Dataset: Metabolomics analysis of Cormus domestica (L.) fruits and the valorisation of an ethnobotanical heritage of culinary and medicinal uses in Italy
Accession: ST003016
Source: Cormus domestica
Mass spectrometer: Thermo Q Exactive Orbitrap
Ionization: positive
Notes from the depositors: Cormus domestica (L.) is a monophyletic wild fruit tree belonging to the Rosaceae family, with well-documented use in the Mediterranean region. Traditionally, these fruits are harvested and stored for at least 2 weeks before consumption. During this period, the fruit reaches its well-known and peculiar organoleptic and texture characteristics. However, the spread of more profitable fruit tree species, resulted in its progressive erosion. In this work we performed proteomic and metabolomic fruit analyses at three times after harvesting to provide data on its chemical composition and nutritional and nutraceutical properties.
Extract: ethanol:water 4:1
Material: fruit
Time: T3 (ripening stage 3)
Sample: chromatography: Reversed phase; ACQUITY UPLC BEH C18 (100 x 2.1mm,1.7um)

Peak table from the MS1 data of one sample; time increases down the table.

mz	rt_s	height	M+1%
101.3140	595	9.5e5	-
104.1068	595	8.9e5	-
393.3085	595	3.2e6	19
441.2454	595	3.1e6	47
419.2317	595	3.1e6	52
421.2345	595	2.4e6	24
771.4493	595	2.3e6	44
291.1929	595	2.0e6	-
335.2553	595	2.0e6	-
271.1537	595	1.9e6	-
416.7547	595	1.9e6	44
815.4756	595	1.5e6	45
492.3075	595	8.7e5	-
353.2659	595	4.0e6	22
79.0752	595	3.4e6	-
463.2574	595	1.7e6	68
467.2314	595	1.3e6	27
313.2734	595	1.1e6	-
472.3626	596	5.5e6	23
319.2241	596	4.7e6	19
465.2606	596	3.3e6	26
511.2574	596	2.2e6	29
438.7681	596	1.3e6	59
112.3204	596	1.1e6	-
279.2316	596	3.4e6	16
458.3472	596	2.2e6	28
474.3419	596	1.6e6	-
460.7804	596	1.3e6	50
233.1296	596	1.3e6	-
485.2717	596	1.2e6	51
315.1798	596	9.1e5	-
430.3156	596	8.7e5	-
509.2871	596	4.0e6	30
516.3886	596	3.0e6	36
502.3730	596	2.3e6	27
518.3683	596	2.1e6	36
322.2715	596	1.4e6	-
555.2842	596	1.2e6	-
123.3269	596	1.1e6	-
255.1425	597	5.9e6	32
